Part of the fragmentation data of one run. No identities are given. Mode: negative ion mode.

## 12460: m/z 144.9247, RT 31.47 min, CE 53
56.7400 : 92
74.6246 : 88
83.5402 : 100
91.5183 : 98

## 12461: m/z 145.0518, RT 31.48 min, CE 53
65.8841 : 78
75.0878 : 87
91.9731 : 99
117.9755 : 100

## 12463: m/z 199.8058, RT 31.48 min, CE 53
60.0015 : 93
60.9942 : 89
69.3336 : 86
95.6569 : 81
176.4267 : 100
196.8334 : 97

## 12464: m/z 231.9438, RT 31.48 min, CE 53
55.7132 : 69
57.7515 : 84
91.9751 : 96
95.5479 : 86
114.2563 : 94
160.9688 : 94
213.6219 : 100

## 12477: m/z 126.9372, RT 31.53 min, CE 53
51.4072 : 86
60.0557 : 81
82.9470 : 100

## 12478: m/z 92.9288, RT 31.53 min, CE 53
55.8633 : 84
62.9409 : 92
65.0142 : 79
78.7500 : 100

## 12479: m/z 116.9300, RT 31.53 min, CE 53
73.0296 : 25
96.0554 : 15
99.9269 : 100
116.9301 : 81

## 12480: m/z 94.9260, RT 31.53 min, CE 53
52.4818 : 100
74.8706 : 98

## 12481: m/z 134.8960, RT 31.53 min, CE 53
60.9810 : 26
73.9272 : 27
134.8964 : 100

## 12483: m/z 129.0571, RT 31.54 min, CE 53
53.0541 : 85
57.6951 : 86
67.7483 : 92
85.5438 : 100
87.5914 : 97
91.2758 : 94

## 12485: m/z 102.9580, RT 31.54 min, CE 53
50.3028 : 71
53.8821 : 76
66.7914 : 100
73.2685 : 81
74.4229 : 85
76.0588 : 85

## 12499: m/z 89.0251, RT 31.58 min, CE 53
71.0139 : 3
87.0092 : 2
89.0251 : 100

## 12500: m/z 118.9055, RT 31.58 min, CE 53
52.7760 : 81
55.3239 : 75
55.9542 : 75
57.2526 : 85
58.7950 : 81
60.8450 : 97
61.8478 : 72
65.6804 : 91
65.9188 : 94
66.6630 : 86
73.8259 : 86
93.4053 : 90
96.0841 : 100

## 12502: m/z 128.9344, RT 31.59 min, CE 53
50.4880 : 48
56.8105 : 52
61.8048 : 63
84.9438 : 100
93.3709 : 69

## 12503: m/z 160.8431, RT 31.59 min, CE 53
50.4312 : 60
68.9312 : 66
124.4092 : 75
128.3650 : 68
160.8437 : 100

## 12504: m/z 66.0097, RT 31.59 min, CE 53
61.0664 : 6
66.0097 : 100

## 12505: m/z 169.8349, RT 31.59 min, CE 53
54.4820 : 51
88.6345 : 52
91.9768 : 56
100.5730 : 69
115.1318 : 62
134.8665 : 100

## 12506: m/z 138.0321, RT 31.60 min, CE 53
55.0199 : 76
58.7416 : 70
60.2679 : 77
64.8890 : 86
129.9940 : 100

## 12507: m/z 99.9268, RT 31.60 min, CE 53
54.3706 : 97
65.5286 : 100

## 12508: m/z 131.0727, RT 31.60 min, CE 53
61.8035 : 87
67.7990 : 86
100.7942 : 100
115.1794 : 96

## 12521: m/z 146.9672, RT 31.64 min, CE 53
56.0676 : 3
57.0715 : 3
61.8165 : 3
61.9883 : 100
65.5018 : 3
85.2460 : 5
140.4600 : 4
142.4597 : 3

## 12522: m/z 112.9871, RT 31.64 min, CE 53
53.9603 : 37
61.0231 : 40
68.9957 : 100
78.1085 : 44
83.0398 : 47
99.1332 : 51

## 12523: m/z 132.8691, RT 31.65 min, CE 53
58.1845 : 25
62.8304 : 24
63.3071 : 25
66.7611 : 25
82.4880 : 29
83.8597 : 31
88.4434 : 29
96.8897 : 24
132.8694 : 100

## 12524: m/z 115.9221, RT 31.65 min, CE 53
52.2926 : 81
56.6405 : 73
62.0945 : 71
65.7367 : 68
68.3509 : 87
92.4790 : 80
93.9991 : 84
95.3372 : 74
101.1121 : 100

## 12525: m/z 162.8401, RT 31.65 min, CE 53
66.6443 : 38
78.2444 : 37
162.8407 : 100

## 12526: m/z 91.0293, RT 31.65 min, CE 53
51.5074 : 78
54.9500 : 80
58.4833 : 78
64.7850 : 100
71.7085 : 89
85.4757 : 92

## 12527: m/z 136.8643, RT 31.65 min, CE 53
81.6154 : 88
95.6442 : 100
111.2430 : 87

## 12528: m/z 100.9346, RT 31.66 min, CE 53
61.7322 : 86
63.8823 : 74
69.9502 : 79
73.4897 : 100
86.1012 : 84

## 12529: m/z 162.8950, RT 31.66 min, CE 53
51.4441 : 80
62.1847 : 84
66.8294 : 88
67.3326 : 97
96.4685 : 91
133.6876 : 100

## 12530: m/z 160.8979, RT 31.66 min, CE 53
60.5998 : 61
63.3117 : 68
64.1391 : 75
66.1669 : 66
138.5342 : 100

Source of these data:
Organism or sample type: Rattus norvegicus
Acquired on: Thermo Q Exactive Orbitrap
Preparation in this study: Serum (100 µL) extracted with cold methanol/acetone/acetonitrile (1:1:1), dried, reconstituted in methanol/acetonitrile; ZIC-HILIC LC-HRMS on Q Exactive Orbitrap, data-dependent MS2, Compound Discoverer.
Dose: 15 mg/kg/day
Treatment: fluoxetine
Health: control (group housed)
Time: 3 weeks treatment
Material: serum
Data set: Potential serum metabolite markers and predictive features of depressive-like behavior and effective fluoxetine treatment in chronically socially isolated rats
